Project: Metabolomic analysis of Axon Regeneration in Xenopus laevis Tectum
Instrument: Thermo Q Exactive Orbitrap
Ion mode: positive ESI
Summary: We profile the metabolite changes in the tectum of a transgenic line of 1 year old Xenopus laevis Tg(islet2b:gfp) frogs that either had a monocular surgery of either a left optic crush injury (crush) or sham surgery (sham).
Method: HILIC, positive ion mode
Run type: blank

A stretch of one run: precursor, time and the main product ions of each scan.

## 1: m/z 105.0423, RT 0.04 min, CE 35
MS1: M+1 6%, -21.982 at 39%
| m/z | rel. int. |
|---|---|
| 60.081 | 84 |
| 61.085 | 100 |
| 62.026 | 57 |
| 62.938 | 36 |
| 64.016 | 41 |
| 67.077 | 33 |
| 94.099 | 40 |

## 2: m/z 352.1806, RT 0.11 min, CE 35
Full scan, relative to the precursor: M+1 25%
| m/z | rel. int. |
|---|---|
| 51.914 | 36 |
| 54.065 | 34 |
| 61.959 | 31 |
| 62.032 | 36 |
| 70.904 | 34 |
| 74.097 | 100 |
| 81.027 | 51 |
| 91.861 | 46 |
| 91.863 | 90 |
| 93.924 | 39 |
| 185.004 | 46 |
| 191.848 | 41 |
| 248.054 | 36 |
| 248.264 | 35 |
| 248.295 | 35 |
| 279.093 | 89 |
| 348.691 | 38 |

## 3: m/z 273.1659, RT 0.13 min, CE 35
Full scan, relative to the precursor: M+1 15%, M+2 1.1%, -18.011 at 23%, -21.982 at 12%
| m/z | rel. int. |
|---|---|
| 54.962 | 9 |
| 65.985 | 11 |
| 71.884 | 11 |
| 91.863 | 32 |
| 109.879 | 12 |
| 110.111 | 11 |
| 130.927 | 11 |
| 131.127 | 12 |
| 138.136 | 10 |
| 158.924 | 12 |
| 184.788 | 10 |
| 196.077 | 15 |
| 202.167 | 11 |
| 273.166 | 100 |

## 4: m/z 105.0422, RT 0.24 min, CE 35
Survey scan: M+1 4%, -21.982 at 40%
| m/z | rel. int. |
|---|---|
| 60.081 | 32 |
| 61.085 | 100 |
| 63.941 | 25 |
| 64.016 | 31 |
| 67.085 | 26 |

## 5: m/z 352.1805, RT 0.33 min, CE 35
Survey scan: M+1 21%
| m/z | rel. int. |
|---|---|
| 54.955 | 4 |
| 64.954 | 4 |
| 74.072 | 4 |
| 74.097 | 93 |
| 80.992 | 5 |
| 102.888 | 4 |
| 196.153 | 5 |
| 227.166 | 5 |
| 248.163 | 5 |
| 248.273 | 4 |
| 279.092 | 100 |
| 308.837 | 5 |
| 323.821 | 4 |
| 324.162 | 6 |
| 325.315 | 5 |

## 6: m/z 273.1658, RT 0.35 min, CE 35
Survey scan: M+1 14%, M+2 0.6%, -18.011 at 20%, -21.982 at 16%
| m/z | rel. int. |
|---|---|
| 52.970 | 7 |
| 54.922 | 7 |
| 54.933 | 8 |
| 79.945 | 7 |
| 194.010 | 7 |
| 243.218 | 8 |
| 247.972 | 8 |
| 273.166 | 100 |

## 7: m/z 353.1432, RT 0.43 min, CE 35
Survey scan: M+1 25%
| m/z | rel. int. |
|---|---|
| 50.049 | 3 |
| 53.039 | 3 |
| 62.921 | 3 |
| 74.097 | 56 |
| 75.100 | 8 |
| 84.053 | 4 |
| 91.055 | 48 |
| 91.862 | 6 |
| 137.028 | 4 |
| 147.062 | 4 |
| 158.833 | 6 |
| 185.052 | 4 |
| 191.165 | 4 |
| 219.056 | 5 |
| 247.760 | 4 |
| 279.093 | 30 |
| 280.095 | 29 |
| 294.079 | 14 |
| 324.264 | 5 |
| 324.781 | 4 |
| 353.144 | 100 |

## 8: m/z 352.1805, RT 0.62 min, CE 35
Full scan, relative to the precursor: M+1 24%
| m/z | rel. int. |
|---|---|
| 74.097 | 100 |
| 201.046 | 4 |
| 219.056 | 17 |
| 279.092 | 67 |

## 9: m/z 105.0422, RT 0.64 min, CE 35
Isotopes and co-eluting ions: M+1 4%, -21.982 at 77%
| m/z | rel. int. |
|---|---|
| 60.081 | 76 |
| 61.085 | 100 |
| 93.943 | 53 |

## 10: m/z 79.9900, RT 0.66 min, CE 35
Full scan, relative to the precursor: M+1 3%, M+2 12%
| m/z | rel. int. |
|---|---|
| 50.689 | 97 |
| 52.484 | 81 |
| 53.498 | 77 |
| 61.905 | 100 |
| 62.096 | 87 |
| 69.414 | 92 |
| 71.233 | 96 |

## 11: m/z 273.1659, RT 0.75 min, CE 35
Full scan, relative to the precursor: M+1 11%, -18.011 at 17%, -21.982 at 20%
| m/z | rel. int. |
|---|---|
| 53.968 | 1 |
| 54.927 | 1 |
| 55.896 | 1 |
| 91.863 | 2 |
| 158.967 | 1 |
| 196.194 | 1 |
| 247.750 | 1 |
| 273.166 | 100 |

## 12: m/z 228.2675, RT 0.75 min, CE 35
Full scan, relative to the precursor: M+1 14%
| m/z | rel. int. |
|---|---|
| 52.054 | 9 |
| 57.957 | 9 |
| 89.862 | 11 |
| 91.862 | 41 |
| 93.944 | 14 |
| 93.972 | 13 |
| 104.898 | 11 |
| 110.048 | 12 |
| 110.911 | 11 |
| 131.039 | 13 |
| 136.939 | 10 |
| 196.006 | 15 |
| 228.268 | 100 |

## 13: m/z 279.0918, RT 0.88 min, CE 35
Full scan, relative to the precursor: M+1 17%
| m/z | rel. int. |
|---|---|
| 50.055 | 1 |
| 81.047 | 1 |
| 117.008 | 1 |
| 128.030 | 1 |
| 128.167 | 1 |
| 186.049 | 1 |
| 201.046 | 1 |
| 219.056 | 7 |
| 220.189 | 1 |
| 279.093 | 100 |

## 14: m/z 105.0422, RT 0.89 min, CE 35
| m/z | rel. int. |
|---|---|
| 51.920 | 69 |
| 60.081 | 95 |
| 80.039 | 72 |
| 84.901 | 83 |
| 85.929 | 100 |
| 94.100 | 78 |

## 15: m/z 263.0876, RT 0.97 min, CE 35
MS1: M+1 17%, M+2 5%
| m/z | rel. int. |
|---|---|
| 52.045 | 4 |
| 62.024 | 4 |
| 68.900 | 4 |
| 72.901 | 4 |
| 81.014 | 4 |
| 91.863 | 11 |
| 95.023 | 4 |
| 147.807 | 4 |
| 154.077 | 11 |
| 186.049 | 14 |
| 196.143 | 4 |
| 211.098 | 4 |
| 215.262 | 4 |
| 263.088 | 100 |

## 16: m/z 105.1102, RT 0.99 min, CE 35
| m/z | rel. int. |
|---|---|
| 58.009 | 4 |
| 60.081 | 6 |
| 61.085 | 8 |
| 61.950 | 5 |
| 93.870 | 6 |
| 93.939 | 5 |
| 94.047 | 6 |
| 105.110 | 100 |

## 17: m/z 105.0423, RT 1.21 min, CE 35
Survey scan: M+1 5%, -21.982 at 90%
| m/z | rel. int. |
|---|---|
| 50.035 | 56 |
| 60.081 | 58 |
| 61.085 | 100 |
| 62.039 | 71 |
| 81.011 | 61 |
| 81.024 | 61 |
| 93.970 | 60 |

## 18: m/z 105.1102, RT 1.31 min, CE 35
| m/z | rel. int. |
|---|---|
| 59.069 | 1 |
| 60.081 | 4 |
| 61.085 | 6 |
| 64.016 | 3 |
| 105.110 | 100 |

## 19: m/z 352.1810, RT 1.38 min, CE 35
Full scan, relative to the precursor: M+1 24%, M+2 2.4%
| m/z | rel. int. |
|---|---|
| 61.944 | 17 |
| 74.097 | 100 |
| 91.864 | 45 |
| 94.022 | 25 |
| 116.961 | 19 |
| 117.842 | 20 |
| 125.889 | 20 |
| 159.085 | 17 |
| 195.947 | 20 |
| 196.080 | 25 |
| 248.306 | 24 |
| 279.092 | 100 |
| 299.692 | 18 |
| 349.103 | 19 |

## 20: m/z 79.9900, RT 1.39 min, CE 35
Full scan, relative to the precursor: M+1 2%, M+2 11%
| m/z | rel. int. |
|---|---|
| 53.352 | 68 |
| 55.260 | 79 |
| 62.019 | 76 |
| 68.631 | 75 |
| 76.736 | 100 |

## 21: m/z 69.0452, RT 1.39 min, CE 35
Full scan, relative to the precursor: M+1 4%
| m/z | rel. int. |
|---|---|
| 69.045 | 100 |

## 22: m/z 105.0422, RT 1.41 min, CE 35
| m/z | rel. int. |
|---|---|
| 60.081 | 76 |
| 61.085 | 100 |
| 61.989 | 22 |
| 64.016 | 36 |
| 70.903 | 20 |
| 83.090 | 20 |

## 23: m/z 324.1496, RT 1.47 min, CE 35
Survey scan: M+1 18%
| m/z | rel. int. |
|---|---|
| 91.863 | 8 |
| 201.046 | 11 |
| 219.056 | 40 |
| 247.739 | 3 |
| 279.092 | 100 |

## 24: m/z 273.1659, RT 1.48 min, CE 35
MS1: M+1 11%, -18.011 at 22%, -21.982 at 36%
| m/z | rel. int. |
|---|---|
| 51.076 | 11 |
| 100.986 | 14 |
| 130.940 | 15 |
| 137.886 | 12 |
| 175.067 | 12 |
| 199.213 | 15 |
| 207.811 | 14 |
| 237.243 | 14 |
| 248.147 | 14 |
| 273.166 | 100 |

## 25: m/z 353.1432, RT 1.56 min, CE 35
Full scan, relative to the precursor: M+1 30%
| m/z | rel. int. |
|---|---|
| 55.053 | 3 |
| 62.020 | 4 |
| 62.029 | 4 |
| 74.097 | 95 |
| 75.100 | 10 |
| 91.055 | 46 |
| 91.864 | 5 |
| 93.871 | 4 |
| 128.030 | 4 |
| 149.058 | 4 |
| 163.002 | 4 |
| 193.004 | 5 |
| 219.056 | 8 |
| 219.904 | 4 |
| 220.060 | 6 |
| 223.098 | 4 |
| 248.241 | 5 |
| 261.082 | 6 |
| 279.092 | 40 |
| 280.096 | 34 |
| 294.079 | 14 |
| 353.144 | 100 |

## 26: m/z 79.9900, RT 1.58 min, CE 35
| m/z | rel. int. |
|---|---|
| 53.406 | 92 |
| 53.733 | 87 |
| 54.830 | 99 |
| 61.013 | 97 |
| 65.425 | 95 |
| 70.994 | 100 |

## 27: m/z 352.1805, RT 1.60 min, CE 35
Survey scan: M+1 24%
| m/z | rel. int. |
|---|---|
| 74.097 | 100 |
| 91.863 | 12 |
| 94.120 | 4 |
| 196.132 | 5 |
| 201.046 | 5 |
| 219.056 | 17 |
| 248.138 | 4 |
| 260.869 | 3 |
| 279.092 | 77 |
| 308.358 | 3 |
| 324.294 | 4 |

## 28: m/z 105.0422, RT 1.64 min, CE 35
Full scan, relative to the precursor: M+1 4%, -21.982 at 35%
| m/z | rel. int. |
|---|---|
| 55.954 | 48 |
| 57.898 | 49 |
| 60.081 | 80 |
| 61.085 | 100 |
| 62.084 | 45 |
| 64.016 | 76 |

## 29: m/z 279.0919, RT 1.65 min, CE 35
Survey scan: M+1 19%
| m/z | rel. int. |
|---|---|
| 53.055 | 2 |
| 61.966 | 2 |
| 61.998 | 2 |
| 91.863 | 2 |
| 121.133 | 2 |
| 135.920 | 2 |
| 158.820 | 3 |
| 196.246 | 2 |
| 201.046 | 2 |
| 219.056 | 23 |
| 279.093 | 100 |

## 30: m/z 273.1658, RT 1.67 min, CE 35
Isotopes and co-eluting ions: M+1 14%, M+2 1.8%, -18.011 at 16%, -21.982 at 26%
| m/z | rel. int. |
|---|---|
| 50.025 | 6 |
| 54.952 | 10 |
| 55.028 | 8 |
| 62.053 | 7 |
| 94.113 | 9 |
| 110.151 | 8 |
| 122.982 | 8 |
| 158.915 | 11 |
| 180.898 | 10 |
| 273.166 | 100 |

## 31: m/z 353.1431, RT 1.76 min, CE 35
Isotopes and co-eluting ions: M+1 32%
| m/z | rel. int. |
|---|---|
| 74.097 | 100 |
| 75.100 | 14 |
| 91.054 | 69 |
| 91.862 | 3 |
| 185.051 | 5 |
| 201.046 | 9 |
| 219.056 | 22 |
| 220.059 | 11 |
| 261.082 | 6 |
| 279.092 | 27 |
| 280.096 | 25 |
| 294.079 | 19 |
| 353.144 | 38 |

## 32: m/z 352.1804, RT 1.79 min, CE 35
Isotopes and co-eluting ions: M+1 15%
| m/z | rel. int. |
|---|---|
| 74.097 | 83 |
| 81.032 | 24 |
| 81.099 | 24 |
| 91.864 | 100 |
| 94.090 | 28 |
| 145.905 | 26 |
| 195.848 | 27 |
| 208.921 | 28 |
| 279.092 | 78 |
| 318.916 | 25 |
| 324.166 | 25 |

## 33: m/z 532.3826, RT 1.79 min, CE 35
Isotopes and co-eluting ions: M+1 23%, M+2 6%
| m/z | rel. int. |
|---|---|
| 57.070 | 28 |
| 60.981 | 21 |
| 77.072 | 20 |
| 89.060 | 57 |
| 91.861 | 100 |
| 91.865 | 44 |
| 94.002 | 26 |
| 112.078 | 23 |
| 124.959 | 22 |
| 140.821 | 24 |
| 148.076 | 21 |
| 158.948 | 27 |
| 248.066 | 27 |
| 282.906 | 25 |
| 291.801 | 25 |
| 312.965 | 24 |
| 316.295 | 28 |
| 324.878 | 21 |
| 352.687 | 24 |
| 378.452 | 22 |
| 415.189 | 20 |
| 425.766 | 22 |
| 441.295 | 35 |
| 458.299 | 22 |

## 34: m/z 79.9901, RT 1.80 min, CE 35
| m/z | rel. int. |
|---|---|
| 50.162 | 72 |
| 51.845 | 72 |
| 54.986 | 81 |
| 58.833 | 75 |
| 62.048 | 85 |
| 62.389 | 100 |
| 67.876 | 79 |
| 68.725 | 87 |
| 70.350 | 69 |
| 70.573 | 85 |
| 77.433 | 79 |

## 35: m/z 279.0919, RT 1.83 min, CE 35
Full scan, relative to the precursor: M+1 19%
| m/z | rel. int. |
|---|---|
| 54.954 | 7 |
| 60.045 | 7 |
| 61.973 | 6 |
| 67.987 | 6 |
| 91.861 | 15 |
| 91.864 | 9 |
| 93.900 | 11 |
| 103.959 | 7 |
| 104.123 | 7 |
| 115.906 | 7 |
| 153.964 | 8 |
| 219.056 | 57 |
| 247.899 | 10 |
| 279.093 | 100 |

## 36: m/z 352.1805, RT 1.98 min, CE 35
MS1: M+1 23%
| m/z | rel. int. |
|---|---|
| 54.970 | 6 |
| 61.024 | 6 |
| 64.985 | 5 |
| 65.003 | 6 |
| 74.097 | 100 |
| 81.931 | 5 |
| 152.874 | 6 |
| 177.098 | 5 |
| 195.887 | 5 |
| 219.056 | 12 |
| 248.984 | 6 |
| 279.092 | 73 |
| 323.783 | 7 |

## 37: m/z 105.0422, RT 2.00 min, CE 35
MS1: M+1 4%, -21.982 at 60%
| m/z | rel. int. |
|---|---|
| 54.954 | 48 |
| 59.056 | 43 |
| 60.081 | 59 |
| 61.085 | 100 |
| 81.036 | 61 |
| 91.863 | 53 |

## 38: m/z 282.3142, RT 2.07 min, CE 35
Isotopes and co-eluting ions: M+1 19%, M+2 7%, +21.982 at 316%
| m/z | rel. int. |
|---|---|
| 54.979 | 5 |
| 82.921 | 7 |
| 104.993 | 7 |
| 108.889 | 6 |
| 124.918 | 6 |
| 131.136 | 9 |
| 153.034 | 6 |
| 227.102 | 7 |
| 282.315 | 100 |

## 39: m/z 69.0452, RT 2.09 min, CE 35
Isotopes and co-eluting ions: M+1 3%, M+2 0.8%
| m/z | rel. int. |
|---|---|
| 52.906 | 1 |
| 53.032 | 1 |
| 53.261 | 1 |
| 58.811 | 2 |
| 61.884 | 2 |
| 62.031 | 2 |
| 69.045 | 100 |

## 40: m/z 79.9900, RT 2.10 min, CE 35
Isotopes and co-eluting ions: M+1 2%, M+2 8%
| m/z | rel. int. |
|---|---|
| 50.503 | 79 |
| 50.882 | 77 |
| 56.104 | 81 |
| 56.856 | 84 |
| 57.461 | 89 |
| 60.656 | 89 |
| 68.556 | 88 |
| 70.455 | 92 |
| 75.694 | 100 |
| 75.885 | 87 |

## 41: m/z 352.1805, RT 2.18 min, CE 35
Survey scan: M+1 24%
| m/z | rel. int. |
|---|---|
| 67.887 | 3 |
| 74.097 | 100 |
| 91.862 | 7 |
| 93.937 | 3 |
| 131.070 | 4 |
| 145.947 | 3 |
| 157.863 | 3 |
| 219.057 | 14 |
| 238.912 | 3 |
| 248.195 | 3 |
| 255.984 | 4 |
| 279.092 | 65 |
| 323.302 | 3 |
| 329.198 | 3 |
| 333.377 | 4 |

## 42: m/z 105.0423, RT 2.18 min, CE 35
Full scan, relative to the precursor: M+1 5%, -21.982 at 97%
| m/z | rel. int. |
|---|---|
| 59.069 | 8 |
| 60.081 | 77 |
| 61.078 | 13 |
| 61.085 | 100 |
| 64.016 | 42 |

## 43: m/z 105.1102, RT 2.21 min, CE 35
| m/z | rel. int. |
|---|---|
| 56.990 | 3 |
| 60.081 | 8 |
| 60.988 | 3 |
| 61.042 | 3 |
| 61.085 | 11 |
| 62.045 | 3 |
| 64.016 | 5 |
| 65.081 | 3 |
| 82.013 | 4 |
| 93.964 | 3 |
| 105.110 | 100 |

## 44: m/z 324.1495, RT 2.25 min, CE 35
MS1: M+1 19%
| m/z | rel. int. |
|---|---|
| 60.092 | 7 |
| 61.975 | 9 |
| 73.987 | 8 |
| 81.043 | 9 |
| 94.104 | 9 |
| 159.120 | 9 |
| 196.249 | 10 |
| 219.056 | 36 |
| 233.776 | 10 |
| 247.732 | 9 |
| 248.302 | 10 |
| 278.014 | 9 |
| 279.092 | 100 |

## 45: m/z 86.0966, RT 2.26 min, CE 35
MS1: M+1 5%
| m/z | rel. int. |
|---|---|
| 56.050 | 6 |
| 71.074 | 61 |
| 86.097 | 100 |

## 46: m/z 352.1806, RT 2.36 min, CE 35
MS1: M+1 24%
| m/z | rel. int. |
|---|---|
| 74.097 | 100 |
| 219.056 | 7 |
| 279.092 | 81 |

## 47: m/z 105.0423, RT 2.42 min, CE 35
| m/z | rel. int. |
|---|---|
| 52.903 | 15 |
| 54.958 | 18 |
| 57.008 | 16 |
| 60.081 | 44 |
| 61.085 | 100 |
| 64.016 | 63 |

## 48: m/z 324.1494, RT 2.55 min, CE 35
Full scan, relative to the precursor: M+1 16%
| m/z | rel. int. |
|---|---|
| 55.979 | 27 |
| 70.893 | 32 |
| 100.922 | 29 |
| 110.055 | 31 |
| 159.112 | 42 |
| 235.959 | 29 |
| 248.297 | 40 |
| 278.228 | 34 |
| 279.092 | 100 |

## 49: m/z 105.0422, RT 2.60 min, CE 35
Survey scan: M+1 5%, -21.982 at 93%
| m/z | rel. int. |
|---|---|
| 59.069 | 9 |
| 60.081 | 60 |
| 61.085 | 100 |
| 64.016 | 43 |

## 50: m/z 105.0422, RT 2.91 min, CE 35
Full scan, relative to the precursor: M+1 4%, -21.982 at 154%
| m/z | rel. int. |
|---|---|
| 59.069 | 11 |
| 60.081 | 73 |
| 61.078 | 13 |
| 61.085 | 100 |
| 64.016 | 45 |

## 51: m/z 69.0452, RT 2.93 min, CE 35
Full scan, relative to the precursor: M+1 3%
| m/z | rel. int. |
|---|---|
| 69.045 | 100 |
